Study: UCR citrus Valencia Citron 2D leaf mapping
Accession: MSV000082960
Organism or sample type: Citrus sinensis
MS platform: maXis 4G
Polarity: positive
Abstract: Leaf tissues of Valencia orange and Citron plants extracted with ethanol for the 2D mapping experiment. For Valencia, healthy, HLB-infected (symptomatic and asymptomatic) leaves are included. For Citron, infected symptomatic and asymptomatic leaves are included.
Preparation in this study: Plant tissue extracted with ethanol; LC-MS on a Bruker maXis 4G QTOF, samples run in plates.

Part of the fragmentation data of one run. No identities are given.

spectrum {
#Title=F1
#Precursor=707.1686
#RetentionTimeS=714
mass/charge | Height
108.085 | 19
227.040 | 19
285.010 | 16
298.070 | 18
355.067 | 29
371.100 | 21
372.098 | 41
373.102 | 54
389.109 | 18
424.882 | 16
430.974 | 15
445.118 | 21
447.126 | 38
448.119 | 20
521.136 | 14
577.536 | 14
681.867 | 17
707.172 | 999
}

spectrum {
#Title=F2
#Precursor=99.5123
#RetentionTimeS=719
mass/charge | Height
88.004 | 474
97.010 | 999
97.042 | 636
}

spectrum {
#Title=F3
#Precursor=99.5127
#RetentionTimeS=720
mass/charge | Height
82.064 | 207
88.004 | 438
89.004 | 254
97.010 | 999
98.007 | 200
}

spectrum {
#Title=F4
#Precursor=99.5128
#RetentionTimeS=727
mass/charge | Height
88.003 | 571
97.012 | 999
98.004 | 130
}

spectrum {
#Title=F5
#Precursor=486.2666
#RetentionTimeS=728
mass/charge | Height
95.087 | 173
97.028 | 189
188.971 | 158
189.008 | 209
233.990 | 181
239.235 | 224
310.101 | 714
311.092 | 217
313.274 | 260
323.109 | 181
329.102 | 140
335.154 | 474
335.256 | 189
336.151 | 158
358.146 | 999
359.142 | 502
484.765 | 150
486.270 | 227
}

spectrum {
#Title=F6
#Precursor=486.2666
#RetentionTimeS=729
mass/charge | Height
85.027 | 397
91.037 | 241
97.030 | 239
127.038 | 192
188.971 | 208
196.094 | 275
201.021 | 187
218.978 | 182
310.099 | 999
311.094 | 376
313.273 | 387
324.101 | 192
335.151 | 200
358.094 | 215
358.147 | 952
359.142 | 459
360.144 | 257
486.264 | 410
}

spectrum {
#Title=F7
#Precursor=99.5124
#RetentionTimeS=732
mass/charge | Height
74.937 | 155
78.998 | 183
79.089 | 77
88.004 | 528
89.009 | 338
97.010 | 999
}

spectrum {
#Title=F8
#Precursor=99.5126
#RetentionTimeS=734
mass/charge | Height
79.001 | 164
88.005 | 136
88.506 | 207
97.010 | 268
99.512 | 999
}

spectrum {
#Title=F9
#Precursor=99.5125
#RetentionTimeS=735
mass/charge | Height
88.006 | 487
97.009 | 999
}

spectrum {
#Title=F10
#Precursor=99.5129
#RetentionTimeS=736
mass/charge | Height
87.659 | 85
88.003 | 241
88.367 | 52
90.507 | 178
97.009 | 999
97.029 | 145
99.511 | 769
}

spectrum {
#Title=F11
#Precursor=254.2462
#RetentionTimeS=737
mass/charge | Height
125.137 | 108
165.065 | 65
170.113 | 95
184.890 | 225
192.880 | 95
194.161 | 74
212.235 | 164
214.116 | 56
215.157 | 87
229.962 | 121
239.168 | 82
251.917 | 138
254.246 | 999
}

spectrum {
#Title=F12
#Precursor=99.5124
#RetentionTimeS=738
mass/charge | Height
84.948 | 173
88.005 | 331
88.058 | 133
97.009 | 999
97.116 | 61
}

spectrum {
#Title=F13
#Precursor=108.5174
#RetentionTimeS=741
mass/charge | Height
95.960 | 999
98.012 | 866
106.018 | 832
}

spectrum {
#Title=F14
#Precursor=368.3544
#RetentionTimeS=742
mass/charge | Height
90.976 | 114
158.967 | 194
161.058 | 110
184.886 | 114
185.884 | 92
265.943 | 92
280.301 | 101
282.310 | 216
282.346 | 202
284.302 | 110
294.312 | 123
305.943 | 92
307.178 | 88
324.784 | 106
326.339 | 180
327.357 | 136
351.290 | 106
368.354 | 999
}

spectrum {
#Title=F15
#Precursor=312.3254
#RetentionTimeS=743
mass/charge | Height
95.068 | 47
98.097 | 45
106.954 | 54
117.979 | 49
132.966 | 61
163.017 | 47
184.889 | 58
208.214 | 72
236.137 | 83
265.865 | 54
267.032 | 52
271.191 | 74
287.916 | 45
292.974 | 79
294.321 | 52
310.274 | 74
310.311 | 189
312.326 | 999
}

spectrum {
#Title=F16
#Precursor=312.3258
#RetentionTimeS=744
mass/charge | Height
102.095 | 255
112.101 | 200
156.003 | 278
184.885 | 266
208.055 | 200
243.122 | 278
244.136 | 189
257.078 | 255
283.844 | 211
288.863 | 322
310.303 | 999
}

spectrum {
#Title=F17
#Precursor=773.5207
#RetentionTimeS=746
mass/charge | Height
145.087 | 39
162.015 | 33
175.141 | 34
176.122 | 33
195.003 | 140
201.032 | 44
277.061 | 33
277.135 | 42
302.818 | 45
313.263 | 39
328.299 | 33
377.771 | 35
485.716 | 39
495.292 | 58
762.840 | 40
771.506 | 103
772.004 | 38
773.519 | 999
}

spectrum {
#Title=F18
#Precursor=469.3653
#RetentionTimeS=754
mass/charge | Height
80.949 | 162
89.060 | 87
119.082 | 101
184.889 | 79
201.063 | 108
244.865 | 94
256.161 | 115
256.970 | 76
284.813 | 195
285.809 | 202
331.990 | 72
415.399 | 151
420.779 | 94
421.855 | 94
424.728 | 79
430.238 | 72
466.365 | 76
469.367 | 999
}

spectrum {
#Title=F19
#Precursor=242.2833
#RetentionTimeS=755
mass/charge | Height
110.067 | 866
173.059 | 600
175.030 | 900
177.950 | 766
184.082 | 766
184.112 | 999
198.091 | 600
201.977 | 600
202.059 | 566
203.819 | 533
226.101 | 566
230.893 | 633
236.887 | 666
}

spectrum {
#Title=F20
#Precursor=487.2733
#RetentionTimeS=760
mass/charge | Height
85.027 | 413
91.032 | 150
92.042 | 200
166.995 | 177
169.015 | 186
188.970 | 200
191.014 | 182
200.998 | 154
206.974 | 182
236.990 | 218
304.144 | 159
337.168 | 272
359.151 | 999
359.651 | 272
360.146 | 450
381.173 | 195
416.791 | 154
487.280 | 418
}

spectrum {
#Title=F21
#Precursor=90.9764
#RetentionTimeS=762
mass/charge | Height
88.009 | 999
88.502 | 888
}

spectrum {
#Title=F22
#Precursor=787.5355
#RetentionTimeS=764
mass/charge | Height
89.060 | 22
95.082 | 22
143.109 | 22
175.132 | 30
184.076 | 26
190.901 | 52
335.263 | 48
452.735 | 34
510.318 | 57
519.294 | 56
520.325 | 39
541.839 | 24
604.513 | 38
784.552 | 34
785.497 | 32
785.559 | 31
786.006 | 30
787.533 | 999
}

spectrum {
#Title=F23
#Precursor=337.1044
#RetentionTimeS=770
mass/charge | Height
121.097 | 66
137.133 | 56
190.897 | 53
204.905 | 82
271.083 | 59
273.829 | 63
289.882 | 69
335.171 | 66
335.246 | 89
337.104 | 999
}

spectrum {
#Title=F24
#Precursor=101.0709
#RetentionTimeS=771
mass/charge | Height
98.009 | 161
101.070 | 999
}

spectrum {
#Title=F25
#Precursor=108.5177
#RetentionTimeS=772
mass/charge | Height
108.521 | 999
}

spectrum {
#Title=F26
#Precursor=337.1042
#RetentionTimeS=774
mass/charge | Height
83.067 | 82
102.087 | 125
107.968 | 100
196.853 | 64
231.903 | 64
243.080 | 39
248.113 | 68
256.271 | 68
269.079 | 82
276.872 | 93
277.145 | 86
299.119 | 72
335.047 | 90
335.177 | 143
335.259 | 82
337.103 | 999
}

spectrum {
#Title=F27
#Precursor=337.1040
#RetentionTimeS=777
mass/charge | Height
83.086 | 67
138.136 | 34
174.107 | 49
291.048 | 65
304.033 | 54
331.891 | 77
335.183 | 65
335.220 | 85
335.261 | 116
335.319 | 75
337.100 | 999
}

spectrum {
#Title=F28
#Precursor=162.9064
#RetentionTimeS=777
mass/charge | Height
116.967 | 580
119.977 | 709
122.071 | 516
123.067 | 999
146.058 | 548
161.095 | 677
162.907 | 999
}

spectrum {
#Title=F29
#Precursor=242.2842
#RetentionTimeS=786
mass/charge | Height
116.970 | 451
131.048 | 741
161.063 | 177
172.113 | 371
173.043 | 322
183.991 | 354
184.883 | 596
189.056 | 999
196.969 | 274
210.891 | 274
211.078 | 548
213.085 | 322
226.069 | 371
}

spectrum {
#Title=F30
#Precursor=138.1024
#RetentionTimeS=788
mass/charge | Height
80.045 | 71
80.943 | 81
97.077 | 81
116.963 | 96
126.944 | 46
138.101 | 999
}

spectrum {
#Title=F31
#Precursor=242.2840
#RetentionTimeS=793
mass/charge | Height
90.979 | 151
135.112 | 84
184.885 | 77
187.037 | 74
195.996 | 49
197.897 | 130
197.989 | 63
198.963 | 67
199.223 | 91
201.051 | 63
210.866 | 81
212.909 | 102
226.185 | 134
233.904 | 74
242.287 | 999
}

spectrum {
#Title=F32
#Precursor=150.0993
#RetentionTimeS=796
mass/charge | Height
80.950 | 85
92.051 | 141
108.058 | 125
110.085 | 52
119.036 | 129
122.078 | 68
126.022 | 81
150.102 | 999
}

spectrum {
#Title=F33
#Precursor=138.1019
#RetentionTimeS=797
mass/charge | Height
116.971 | 40
138.103 | 999
}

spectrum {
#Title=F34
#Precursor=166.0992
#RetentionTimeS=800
mass/charge | Height
80.936 | 62
80.948 | 68
83.058 | 53
123.090 | 97
124.087 | 279
125.086 | 59
125.109 | 126
126.093 | 76
148.090 | 115
166.098 | 999
}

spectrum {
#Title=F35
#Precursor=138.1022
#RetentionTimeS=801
mass/charge | Height
76.951 | 101
80.948 | 78
96.044 | 117
97.077 | 113
115.964 | 136
116.973 | 70
121.078 | 171
133.960 | 43
138.101 | 999
}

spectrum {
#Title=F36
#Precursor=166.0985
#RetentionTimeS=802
mass/charge | Height
80.948 | 61
83.060 | 129
84.961 | 55
122.100 | 58
123.093 | 116
124.089 | 345
125.084 | 250
125.107 | 69
137.966 | 47
147.095 | 47
148.055 | 69
148.086 | 61
149.089 | 187
166.099 | 999
}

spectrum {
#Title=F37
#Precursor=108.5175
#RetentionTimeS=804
mass/charge | Height
97.012 | 560
98.949 | 585
100.013 | 999
}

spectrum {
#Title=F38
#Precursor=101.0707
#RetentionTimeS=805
mass/charge | Height
98.010 | 100
101.071 | 999
}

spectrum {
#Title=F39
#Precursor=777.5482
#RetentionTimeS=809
mass/charge | Height
158.965 | 88
186.128 | 86
247.082 | 57
332.829 | 55
337.275 | 61
338.285 | 57
497.311 | 55
521.316 | 112
576.488 | 55
607.762 | 61
637.479 | 61
649.455 | 78
682.603 | 59
708.697 | 69
740.303 | 65
765.142 | 82
774.885 | 67
777.556 | 999
}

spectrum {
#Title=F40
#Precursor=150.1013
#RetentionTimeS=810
mass/charge | Height
80.948 | 97
82.069 | 120
82.942 | 161
90.977 | 64
107.069 | 53
109.077 | 81
123.090 | 64
133.079 | 61
150.100 | 999
}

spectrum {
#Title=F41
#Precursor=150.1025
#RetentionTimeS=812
mass/charge | Height
80.949 | 91
82.944 | 166
83.063 | 166
105.032 | 126
108.901 | 111
109.080 | 96
111.057 | 141
124.964 | 121
133.072 | 81
135.075 | 151
150.100 | 999
}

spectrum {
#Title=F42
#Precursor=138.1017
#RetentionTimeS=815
mass/charge | Height
76.934 | 40
97.072 | 65
116.969 | 33
118.962 | 44
122.082 | 50
138.100 | 999
}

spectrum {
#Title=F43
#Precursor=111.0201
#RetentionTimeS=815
mass/charge | Height
88.004 | 61
89.002 | 66
97.010 | 999
98.006 | 250
100.007 | 57
101.007 | 66
106.015 | 346
107.009 | 66
109.021 | 188
}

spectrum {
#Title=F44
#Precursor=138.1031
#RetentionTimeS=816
mass/charge | Height
80.949 | 116
116.967 | 45
121.074 | 173
121.957 | 66
122.086 | 124
136.132 | 132
138.100 | 999
}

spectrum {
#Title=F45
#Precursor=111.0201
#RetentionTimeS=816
mass/charge | Height
79.000 | 108
88.007 | 372
89.001 | 142
97.010 | 999
98.005 | 416
100.963 | 113
106.015 | 617
109.020 | 397
109.081 | 93
}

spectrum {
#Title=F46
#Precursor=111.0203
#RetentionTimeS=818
mass/charge | Height
88.008 | 405
97.010 | 999
101.016 | 99
106.015 | 307
107.012 | 201
108.864 | 50
109.016 | 104
111.021 | 54
}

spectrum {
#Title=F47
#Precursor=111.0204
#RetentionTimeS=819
mass/charge | Height
88.006 | 216
97.010 | 999
98.006 | 391
106.015 | 608
107.013 | 304
111.022 | 229
}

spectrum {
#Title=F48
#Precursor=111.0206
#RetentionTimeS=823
mass/charge | Height
88.004 | 476
97.011 | 999
98.007 | 342
98.997 | 134
101.005 | 143
103.072 | 108
106.014 | 657
107.013 | 121
108.078 | 91
108.907 | 52
109.020 | 748
111.019 | 121
}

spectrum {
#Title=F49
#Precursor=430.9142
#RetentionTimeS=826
mass/charge | Height
82.944 | 81
90.977 | 248
122.070 | 124
158.961 | 163
175.033 | 81
184.021 | 78
184.889 | 230
198.899 | 131
225.009 | 81
226.951 | 999
316.869 | 71
342.933 | 74
362.915 | 117
365.151 | 74
399.018 | 81
428.211 | 92
429.287 | 99
429.380 | 89
}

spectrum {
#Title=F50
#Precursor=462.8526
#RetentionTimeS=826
mass/charge | Height
90.977 | 488
132.986 | 94
138.908 | 89
158.964 | 413
166.097 | 192
216.921 | 94
226.949 | 999
256.892 | 117
264.925 | 84
312.009 | 103
324.895 | 98
337.099 | 160
348.793 | 89
352.793 | 103
413.987 | 131
418.952 | 122
418.994 | 89
421.046 | 141
}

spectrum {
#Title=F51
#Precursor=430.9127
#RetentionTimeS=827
mass/charge | Height
90.975 | 252
124.082 | 80
158.962 | 405
165.093 | 96
192.942 | 83
204.981 | 86
219.133 | 106
226.953 | 999
244.912 | 80
265.157 | 106
294.941 | 113
296.861 | 86
300.894 | 136
369.975 | 100
384.104 | 113
386.833 | 96
429.318 | 239
429.376 | 103
}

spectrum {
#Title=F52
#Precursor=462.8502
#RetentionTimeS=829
mass/charge | Height
80.948 | 105
90.976 | 632
96.922 | 69
107.972 | 82
118.972 | 88
158.967 | 308
184.881 | 72
186.089 | 75
190.895 | 82
195.125 | 85
226.950 | 999
229.005 | 98
256.968 | 69
326.881 | 115
350.960 | 72
393.993 | 79
421.036 | 105
422.997 | 79
}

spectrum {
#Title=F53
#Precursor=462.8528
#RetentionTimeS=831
mass/charge | Height
83.045 | 83
90.976 | 999
120.987 | 91
140.072 | 83
158.964 | 580
159.962 | 83
200.918 | 150
225.048 | 87
226.951 | 837
227.961 | 103
284.815 | 99
297.065 | 99
330.166 | 99
373.208 | 134
393.125 | 83
398.938 | 83
433.405 | 142
460.240 | 83
}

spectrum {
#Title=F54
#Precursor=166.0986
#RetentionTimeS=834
mass/charge | Height
80.949 | 45
83.060 | 204
108.077 | 67
121.058 | 126
123.072 | 118
124.084 | 445
125.069 | 56
125.084 | 70
126.067 | 143
126.923 | 56
136.097 | 123
137.080 | 39
148.083 | 59
166.101 | 999
}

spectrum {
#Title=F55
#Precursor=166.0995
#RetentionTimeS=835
mass/charge | Height
80.945 | 140
120.973 | 59
123.090 | 62
124.089 | 462
125.086 | 102
149.067 | 78
164.033 | 94
166.100 | 999
}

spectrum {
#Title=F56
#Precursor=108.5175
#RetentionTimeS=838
mass/charge | Height
103.702 | 999
}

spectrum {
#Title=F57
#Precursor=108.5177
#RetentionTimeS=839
mass/charge | Height
82.065 | 814
83.061 | 999
}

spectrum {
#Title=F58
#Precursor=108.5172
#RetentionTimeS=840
mass/charge | Height
107.962 | 999
108.079 | 568
}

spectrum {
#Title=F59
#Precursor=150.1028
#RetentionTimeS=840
mass/charge | Height
80.948 | 237
109.073 | 142
111.010 | 38
124.089 | 58
127.158 | 136
132.100 | 55
133.065 | 64
133.079 | 122
150.104 | 999
}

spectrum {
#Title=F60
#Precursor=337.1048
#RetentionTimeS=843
mass/charge | Height
95.091 | 69
107.047 | 58
112.120 | 34
158.937 | 39
169.005 | 35
190.903 | 46
200.956 | 57
203.062 | 34
204.880 | 58
206.875 | 60
226.953 | 57
252.878 | 89
254.868 | 53
267.012 | 37
268.839 | 58
270.974 | 57
276.878 | 37
337.103 | 999
}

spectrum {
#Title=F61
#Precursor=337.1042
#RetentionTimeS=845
mass/charge | Height
90.980 | 64
107.969 | 57
161.026 | 30
217.122 | 41
220.081 | 43
226.954 | 52
238.874 | 68
266.185 | 105
322.320 | 82
322.809 | 43
335.137 | 52
335.215 | 80
337.101 | 999
}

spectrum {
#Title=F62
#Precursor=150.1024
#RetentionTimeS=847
mass/charge | Height
80.947 | 265
108.081 | 69
108.902 | 75
110.083 | 147
123.098 | 105
133.074 | 193
134.064 | 48
135.096 | 69
150.100 | 999
}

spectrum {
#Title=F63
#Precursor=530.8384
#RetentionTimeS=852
mass/charge | Height
90.978 | 174
107.965 | 76
158.966 | 360
159.963 | 70
170.007 | 70
175.998 | 70
226.947 | 999
266.844 | 86
294.934 | 150
302.831 | 73
304.964 | 92
334.798 | 70
336.858 | 101
362.923 | 229
366.956 | 73
460.964 | 76
463.023 | 79
486.964 | 95
}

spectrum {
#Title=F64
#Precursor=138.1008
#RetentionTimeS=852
mass/charge | Height
80.948 | 134
111.087 | 65
116.971 | 114
117.959 | 117
119.060 | 90
138.102 | 999
}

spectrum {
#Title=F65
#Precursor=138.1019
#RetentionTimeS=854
mass/charge | Height
94.954 | 50
97.074 | 60
97.972 | 100
116.973 | 137
122.059 | 55
136.099 | 152
138.101 | 999
}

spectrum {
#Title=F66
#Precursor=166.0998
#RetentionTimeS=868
mass/charge | Height
78.951 | 85
82.944 | 63
83.058 | 69
123.089 | 74
124.060 | 45
124.085 | 240
125.082 | 251
135.068 | 114
148.087 | 182
148.937 | 48
149.080 | 71
162.958 | 55
166.099 | 999
}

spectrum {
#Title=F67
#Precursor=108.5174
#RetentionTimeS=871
mass/charge | Height
97.000 | 809
97.950 | 999
}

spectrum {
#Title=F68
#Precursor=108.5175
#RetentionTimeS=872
mass/charge | Height
98.013 | 915
108.521 | 999
}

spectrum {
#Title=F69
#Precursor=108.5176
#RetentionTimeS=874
mass/charge | Height
107.968 | 133
108.054 | 126
108.080 | 999
}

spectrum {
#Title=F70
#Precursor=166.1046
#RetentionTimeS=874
mass/charge | Height
82.063 | 167
83.059 | 138
84.065 | 149
85.034 | 227
107.061 | 293
120.049 | 138
123.076 | 126
123.092 | 161
124.087 | 999
125.083 | 508
125.104 | 197
126.074 | 90
147.074 | 120
148.089 | 658
149.058 | 149
149.084 | 251
149.104 | 114
150.080 | 120
}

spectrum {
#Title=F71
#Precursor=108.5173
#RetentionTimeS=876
mass/charge | Height
98.013 | 999
106.011 | 832
}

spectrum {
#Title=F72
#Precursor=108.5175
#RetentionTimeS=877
mass/charge | Height
98.013 | 999
98.949 | 247
}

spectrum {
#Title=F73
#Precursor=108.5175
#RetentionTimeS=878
mass/charge | Height
78.000 | 61
87.009 | 111
91.959 | 53
93.009 | 90
96.011 | 172
97.010 | 193
97.111 | 42
97.948 | 48
98.014 | 999
98.951 | 127
100.014 | 135
102.017 | 34
102.979 | 69
106.015 | 330
}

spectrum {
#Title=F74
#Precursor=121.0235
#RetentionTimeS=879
mass/charge | Height
78.928 | 465
79.938 | 233
82.066 | 328
86.941 | 192
91.964 | 260
96.927 | 411
98.936 | 315
98.954 | 370
106.017 | 356
112.017 | 616
112.966 | 575
114.979 | 808
117.959 | 274
118.963 | 999
}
